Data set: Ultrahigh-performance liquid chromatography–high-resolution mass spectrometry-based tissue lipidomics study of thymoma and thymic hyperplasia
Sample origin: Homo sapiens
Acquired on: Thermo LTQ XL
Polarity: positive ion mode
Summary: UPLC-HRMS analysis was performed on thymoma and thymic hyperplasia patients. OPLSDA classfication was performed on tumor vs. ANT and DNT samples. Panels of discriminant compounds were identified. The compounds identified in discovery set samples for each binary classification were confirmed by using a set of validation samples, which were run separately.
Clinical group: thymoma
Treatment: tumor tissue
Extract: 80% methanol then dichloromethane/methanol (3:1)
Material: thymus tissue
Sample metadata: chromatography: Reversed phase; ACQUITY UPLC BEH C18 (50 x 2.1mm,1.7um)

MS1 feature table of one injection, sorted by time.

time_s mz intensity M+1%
550 196.823 4.8e4 -
550 812.570 3.1e4 -
550 198.709 2.7e4 -
550 888.643 2.3e4 -
550 808.580 2.3e4 -
550 742.538 1.6e4 -
551 832.578 3.4e4 79
551 787.554 3.2e4 -
551 837.641 1.7e4 -
551 199.619 1.4e4 -
551 762.650 1.1e4 -
552 706.573 4.5e4 -
552 787.760 1.4e4 -
552 789.545 1.4e4 -
552 193.359 1.3e4 -
553 783.636 1.2e5 51
553 787.633 8.0e4 27
553 196.817 4.6e4 -
553 732.589 4.5e4 44
553 429.279 2.2e4 -
553 732.552 1.9e4 -
553 787.711 1.2e4 -
553 786.841 1.2e4 -
554 786.661 7.6e4 -
554 787.545 3.7e4 -
554 786.455 1.9e4 48
554 702.541 1.3e4 -
555 761.528 2.4e4 -
555 744.589 1.9e4 46
555 759.575 1.4e4 -
555 785.086 1.1e4 -
556 787.636 7.9e4 28
556 933.621 5.3e4 29
556 787.527 2.9e4 -
556 751.545 1.5e4 -
556 776.542 1.2e4 -
557 810.507 3.1e4 -
557 760.501 2.8e4 51
557 786.917 1.4e4 -
558 746.568 5.1e4 48
558 784.585 2.1e4 -
558 786.876 1.3e4 -
558 782.605 1.2e5 47
558 932.618 1.0e5 -
558 786.681 6.2e4 -
558 811.645 2.9e4 -
558 787.514 2.4e4 -
558 872.647 1.8e4 64
559 809.650 1.3e5 -
559 750.542 3.6e4 -
559 808.617 1.7e4 -
560 786.351 1.4e4 -
561 812.576 2.9e4 -
561 538.527 2.5e4 -
561 907.606 1.8e4 -
561 812.550 1.7e4 52
562 812.656 2.8e4 -
562 834.595 1.5e4 -
562 311.012 1.2e4 -
563 820.579 2.3e4 60
563 782.575 1.5e4 -
563 117.138 1.5e4 -
563 772.585 1.4e4 -
563 787.738 1.2e4 -
564 786.487 4.2e4 -
564 760.559 2.8e4 -
564 787.450 1.4e4 -
564 130.158 1.3e4 -
565 145.169 1.6e4 -
566 783.619 1.4e4 -
566 812.689 1.3e4 -
567 809.581 4.6e4 -
567 787.723 1.9e4 -
567 760.537 1.2e4 -
567 812.645 4.3e4 37
567 812.584 3.9e4 37
567 797.587 2.3e4 108
567 786.856 2.1e4 55
567 789.072 1.3e4 -
567 816.624 1.2e4 -
568 786.470 7.0e4 42
568 786.732 5.9e4 -
568 174.802 3.8e4 -
568 790.623 2.6e4 -
568 786.321 2.1e4 79
568 786.063 1.4e4 -
568 786.103 1.2e4 -
569 174.691 6.4e4 -
569 786.438 4.7e4 78
569 786.772 3.0e4 74
569 786.841 2.4e4 48
569 824.552 2.3e4 -
569 902.565 2.2e4 -
569 786.230 1.9e4 48
569 786.140 1.4e4 -
569 786.013 1.3e4 -
569 788.130 1.2e4 -
570 786.497 6.8e4 47
570 787.714 3.0e4 60
570 786.990 1.7e4 95
570 787.299 1.3e4 139
570 788.851 1.3e4 -
570 787.975 1.2e4 91
570 789.013 1.1e4 -
570 788.970 1.1e4 88
571 808.578 1.0e5 -
571 174.803 8.7e4 -
571 788.635 7.3e4 18
571 786.363 3.1e4 77
571 787.453 2.3e4 58
571 786.186 1.8e4 -
571 786.200 1.5e4 -
571 789.125 1.3e4 -
571 785.972 1.3e4 202
571 786.131 1.2e4 -
571 787.823 1.2e4 -
572 174.691 9.2e4 -
572 196.652 7.1e4 18
572 789.627 4.4e4 -
572 196.821 4.1e4 31
572 786.305 2.9e4 146
572 196.903 2.8e4 -
572 786.335 2.8e4 63
572 786.342 2.6e4 108
572 786.255 2.3e4 62
572 794.798 2.0e4 -
572 786.172 1.9e4 -
572 787.875 1.7e4 66
572 789.534 1.7e4 -
572 786.149 1.6e4 -
572 787.040 1.5e4 -
572 786.939 1.5e4 95
572 789.490 1.5e4 72
572 727.545 1.5e4 -
572 786.906 1.4e4 135
572 787.254 1.4e4 -
572 787.226 1.4e4 -
572 788.774 1.3e4 64
572 174.913 1.3e4 -
572 786.163 1.3e4 -
572 788.052 1.3e4 88
572 787.857 1.3e4 -
572 825.555 1.2e4 -
572 788.923 1.2e4 98
572 785.983 1.2e4 220
573 842.577 7.3e4 -
573 196.778 3.9e4 -
573 785.604 2.2e4 52
573 787.801 2.0e4 62
573 786.899 1.9e4 100
573 786.266 1.8e4 79
573 786.978 1.8e4 70
573 429.273 1.8e4 -
573 786.072 1.4e4 -
573 787.029 1.4e4 91
573 793.047 1.3e4 -
573 787.907 1.2e4 115
573 751.593 1.2e4 -
573 1190.885 1.2e4 -
573 787.945 1.1e4 -
573 786.005 1.1e4 -
573 780.235 1.1e4 -
574 786.482 7.6e4 34
574 786.461 5.4e4 44
574 787.728 3.4e4 27
574 786.326 3.3e4 104
574 787.484 3.1e4 -
574 786.272 2.3e4 62
574 789.169 2.1e4 56
574 787.887 2.0e4 -
574 786.157 1.6e4 -
574 787.016 1.4e4 123
574 788.786 1.2e4 89
575 786.656 1.3e5 51
575 788.556 2.7e4 -
575 787.442 2.4e4 114
575 788.895 1.6e4 61
575 786.047 1.3e4 -
576 786.706 6.9e4 54
576 786.355 2.7e4 -
576 786.296 2.4e4 133
576 786.211 1.4e4 -
576 739.545 1.2e4 -
576 618.150 1.2e4 -
576 788.228 1.1e4 138
576 756.553 3.5e4 48
576 786.922 2.8e4 59
576 787.816 2.0e4 52
576 786.246 1.8e4 -
576 787.067 1.7e4 120
576 787.204 1.4e4 66
576 965.862 1.3e4 -
577 790.607 8.3e4 -
577 786.741 5.2e4 46
577 786.397 4.0e4 51
577 692.520 3.1e4 43
577 786.220 2.1e4 -
577 786.969 1.9e4 -
577 786.830 1.9e4 82
577 786.998 1.7e4 -
577 786.193 1.6e4 -
577 787.379 1.6e4 -
577 787.006 1.5e4 -
577 788.661 1.5e4 -
577 786.122 1.4e4 -
577 787.187 1.4e4 -
577 788.519 1.3e4 94
577 787.131 1.2e4 -
578 196.818 4.1e4 -
578 787.499 3.6e4 43
578 786.346 2.4e4 -
578 794.811 1.8e4 -
578 198.707 1.8e4 -
578 787.807 1.4e4 -
578 787.282 1.1e4 121
579 786.770 3.9e4 37
579 738.542 2.9e4 -
579 273.493 2.8e4 -
579 786.930 1.8e4 -
579 577.494 1.7e4 -
579 577.483 1.6e4 -
580 787.646 6.4e4 -
580 786.521 5.0e4 -
580 787.119 1.3e4 -
580 734.585 1.1e4 -
581 721.546 2.4e4 -
581 618.140 1.2e4 -
582 565.547 7.0e4 19
582 658.538 2.5e4 -
582 843.580 1.6e4 -
582 172.796 1.3e4 -
583 786.534 6.9e4 -
583 196.819 3.8e4 -
583 786.788 1.6e4 -
583 634.538 1.2e4 -
583 746.623 1.2e4 -
583 846.632 1.8e4 -
583 661.558 1.4e4 -
583 194.377 1.4e4 -
583 172.685 1.3e4 -
583 796.587 1.1e4 -
584 198.705 2.2e4 -
584 627.492 2.1e4 -
584 768.397 1.6e4 -
584 769.457 1.5e4 -
585 540.533 1.3e5 -
585 768.625 6.4e4 33
585 786.671 5.9e4 -
585 769.518 5.3e4 27
585 768.476 3.6e4 -
585 768.405 1.8e4 78
585 718.517 1.8e4 -
585 627.530 1.3e4 -
585 812.664 1.2e4 -
586 768.518 1.1e5 49
586 728.602 6.8e4 43
586 170.792 6.6e4 -
586 618.132 1.3e4 -
587 768.620 4.9e4 59
587 768.503 4.6e4 -
587 768.635 4.0e4 53
587 768.467 3.6e4 63
587 758.605 3.5e4 -
587 660.554 2.9e4 -
587 769.468 1.8e4 -
587 628.508 1.5e4 -
588 768.672 3.5e4 47
588 768.447 3.4e4 51
588 768.661 3.0e4 -
588 768.429 2.7e4 -
588 794.801 1.6e4 -
588 192.391 1.6e4 -
589 170.681 8.8e4 -
589 750.602 7.2e4 53
589 541.536 3.2e4 -
589 769.602 2.7e4 56
589 810.619 1.6e4 -
589 787.538 1.4e4 -
589 768.353 1.3e4 164
590 170.792 8.1e4 -
590 888.643 6.1e4 57
590 192.141 3.2e4 -
590 429.260 1.5e4 -
590 684.553 1.4e4 67
590 170.903 1.3e4 -
591 769.578 1.1e5 -
591 196.816 3.3e4 -
591 745.620 2.6e4 -
591 770.535 2.0e4 -
591 627.523 1.7e4 -
592 825.615 3.3e4 -
592 768.457 3.1e4 46
592 680.478 1.6e4 -
592 196.813 3.1e4 -
592 768.649 2.8e4 64
592 759.609 1.6e4 -
593 790.532 4.0e4 44
593 628.521 1.4e4 -
593 603.513 1.2e4 -
594 776.615 8.5e4 -
594 882.603 8.5e4 -
594 824.612 6.8e4 -
594 627.499 2.5e4 -
596 809.584 3.6e4 -
596 636.621 1.3e4 -
597 826.628 5.4e4 52
597 883.606 4.0e4 26
597 758.568 2.0e4 -
597 530.322 1.3e4 39
598 784.583 1.2e5 39
598 777.617 3.2e4 -
598 884.519 1.5e4 -
599 862.628 4.4e4 -
599 635.617 4.3e4 -
599 196.812 2.6e4 -
599 358.366 1.4e4 -
599 754.573 1.1e4 44
600 744.577 1.7e4 -
600 780.632 1.5e4 -
600 628.508 1.4e4 -
600 436.340 1.3e4 -
601 174.160 3.6e4 -
602 609.602 5.6e4 34
602 117.138 2.5e4 -
602 770.602 2.3e4 -
602 872.647 1.5e4 -
603 429.403 1.5e4 29
603 116.143 1.5e4 -
605 776.557 6.8e4 48
606 552.533 2.6e4 -
608 790.521 1.6e4 -
608 812.841 1.5e4 -
609 794.604 4.4e4 53
609 791.586 1.6e4 -
609 616.575 1.1e4 -
610 750.589 8.3e4 -
610 812.694 6.7e4 54
610 814.597 3.4e4 31
610 812.298 1.3e4 -
610 928.581 1.3e4 52
610 774.579 1.3e4 -
610 813.871 1.1e4 -
611 752.557 1.0e5 47
611 812.566 9.8e4 51
611 812.541 7.4e4 -
611 834.594 7.0e4 -
611 812.431 1.9e4 91
611 814.661 1.9e4 -
611 198.698 1.8e4 -
611 850.567 1.6e4 43
611 745.599 1.5e4 -
611 812.229 1.4e4 -
611 812.205 1.3e4 -
611 835.664 1.2e4 -
612 812.714 3.9e4 53
612 812.468 2.3e4 57
612 812.829 2.0e4 55
612 605.508 1.9e4 -
612 812.863 1.3e4 -
612 812.288 1.2e4 -
612 816.641 1.2e4 -
612 813.777 1.2e4 -
613 914.658 3.7e4 -
613 812.407 2.8e4 44
613 813.516 2.1e4 -
613 603.503 2.1e4 -
613 812.395 2.1e4 231
613 198.701 1.8e4 -
613 813.848 1.4e4 -
613 605.519 1.3e4 -
613 751.592 1.3e4 -
613 688.202 1.3e4 -
614 744.580 6.2e4 -
614 203.156 4.3e4 20
614 835.597 3.7e4 -
614 813.538 3.0e4 57
614 772.574 2.5e4 -
614 688.194 1.6e4 -
614 813.767 1.6e4 -
614 429.242 1.4e4 -
614 812.238 1.3e4 81
614 815.311 1.2e4 53
614 744.517 2.5e4 45
614 813.731 2.3e4 -
614 812.370 1.8e4 95
614 273.493 1.8e4 -
614 203.282 1.7e4 -
614 766.533 1.7e4 -
614 812.281 1.5e4 81
614 812.325 1.4e4 -
614 606.508 1.4e4 -
614 812.262 1.3e4 -
615 812.489 3.7e4 46
615 841.636 3.2e4 -
615 812.441 2.2e4 113
615 812.411 2.0e4 156
615 203.407 2.0e4 -
615 812.348 1.7e4 100
615 812.308 1.2e4 -
615 198.708 1.2e4 -
